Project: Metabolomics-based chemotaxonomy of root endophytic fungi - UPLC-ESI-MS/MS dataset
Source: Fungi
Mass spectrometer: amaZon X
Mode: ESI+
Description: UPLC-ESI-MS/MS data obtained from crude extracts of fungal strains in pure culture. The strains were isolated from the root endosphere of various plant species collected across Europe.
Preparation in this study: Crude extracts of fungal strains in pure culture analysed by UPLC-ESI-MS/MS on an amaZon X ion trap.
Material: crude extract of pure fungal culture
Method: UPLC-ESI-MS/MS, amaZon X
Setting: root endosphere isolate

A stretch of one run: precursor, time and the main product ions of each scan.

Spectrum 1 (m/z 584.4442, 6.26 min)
msms = [
    (203.018, 2.6),
    (221.022, 100.0),
    (222.027, 8.7),
    (280.027, 4.0),
    (298.062, 3.7),
    (386.050, 90.9),
    (387.042, 14.5),
    (396.152, 4.5),
    (466.148, 3.9),
    (484.044, 3.0),
    (523.028, 3.1),
    (565.143, 7.4),
    (567.245, 6.6),
    (568.043, 3.2)
]

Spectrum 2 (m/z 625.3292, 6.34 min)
msms = [
    (200.984, 3.7),
    (338.189, 2.6),
    (364.056, 10.1),
    (365.007, 3.0),
    (460.145, 6.2),
    (462.176, 13.7),
    (463.121, 4.4),
    (488.131, 100.0),
    (489.076, 31.1),
    (490.127, 4.0)
]

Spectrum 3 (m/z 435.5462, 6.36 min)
msms = [
    (209.053, 4.7),
    (371.185, 31.0),
    (372.222, 8.4),
    (381.199, 5.1),
    (389.177, 86.0),
    (390.221, 24.0),
    (399.218, 31.3),
    (400.204, 9.2),
    (407.198, 49.6),
    (408.240, 17.9),
    (416.185, 8.2),
    (417.173, 100.0),
    (418.158, 30.8),
    (419.213, 7.6)
]

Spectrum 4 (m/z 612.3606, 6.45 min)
msms = [
    (187.977, 9.3),
    (249.017, 12.9),
    (352.088, 9.2),
    (371.118, 13.1),
    (386.041, 100.0),
    (387.061, 12.9),
    (388.112, 11.3),
    (396.097, 7.1),
    (398.043, 7.3),
    (414.092, 25.2),
    (538.211, 11.7),
    (593.156, 17.4),
    (594.177, 24.7),
    (595.140, 15.2)
]

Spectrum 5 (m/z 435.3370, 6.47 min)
msms = [
    (209.089, 9.6),
    (371.198, 28.8),
    (372.201, 11.9),
    (381.157, 16.4),
    (389.230, 76.8),
    (390.250, 20.0),
    (399.190, 32.4),
    (400.224, 9.1),
    (407.240, 55.2),
    (408.231, 12.8),
    (415.212, 8.9),
    (416.281, 6.8),
    (417.176, 100.0),
    (418.152, 29.0)
]

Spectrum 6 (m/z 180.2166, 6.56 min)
msms = [
    (132.114, 3.2),
    (133.994, 100.0),
    (134.164, 64.0),
    (138.885, 28.7)
]

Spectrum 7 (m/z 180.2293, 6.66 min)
msms = [
    (134.097, 100.0),
    (160.926, 11.4)
]

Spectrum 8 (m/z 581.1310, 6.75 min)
msms = [
    (281.067, 14.3),
    (302.101, 44.9),
    (353.149, 11.0),
    (354.039, 10.9),
    (355.045, 10.4),
    (378.121, 19.0),
    (516.194, 13.7),
    (544.110, 11.2),
    (549.119, 11.7),
    (561.168, 45.6),
    (562.193, 57.1),
    (563.171, 40.1),
    (564.166, 100.0),
    (565.201, 22.7)
]

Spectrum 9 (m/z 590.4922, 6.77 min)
msms = [
    (348.122, 19.3),
    (364.082, 34.1),
    (365.140, 17.4),
    (374.127, 73.3),
    (375.144, 17.7),
    (392.104, 10.9),
    (400.102, 50.2),
    (401.151, 12.1),
    (409.151, 8.8),
    (554.178, 12.6),
    (571.199, 34.9),
    (572.151, 100.0),
    (573.150, 59.6),
    (574.220, 10.2)
]

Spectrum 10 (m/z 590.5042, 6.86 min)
msms = [
    (181.091, 5.1),
    (312.093, 7.5),
    (330.105, 11.5),
    (348.095, 43.4),
    (364.089, 8.1),
    (374.093, 31.2),
    (375.070, 5.6),
    (400.087, 32.5),
    (401.104, 7.5),
    (554.143, 7.3),
    (571.237, 4.0),
    (572.149, 100.0),
    (573.175, 26.1),
    (574.161, 6.3)
]

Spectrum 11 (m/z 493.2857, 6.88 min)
msms = [
    (231.076, 21.8),
    (249.051, 63.0),
    (250.123, 9.8),
    (265.095, 13.5),
    (266.063, 12.2),
    (267.077, 88.6),
    (268.087, 19.2),
    (284.049, 9.9),
    (457.209, 20.9),
    (473.148, 21.7),
    (474.163, 42.7),
    (475.153, 100.0),
    (476.166, 59.2),
    (477.133, 20.5)
]

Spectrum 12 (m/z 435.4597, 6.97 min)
msms = [
    (353.233, 6.3),
    (371.163, 28.3),
    (372.158, 8.1),
    (373.180, 5.7),
    (381.182, 8.0),
    (389.207, 85.0),
    (390.229, 24.4),
    (399.186, 24.4),
    (400.116, 5.9),
    (407.217, 59.6),
    (408.198, 12.6),
    (416.170, 7.6),
    (417.172, 100.0),
    (418.171, 27.9)
]
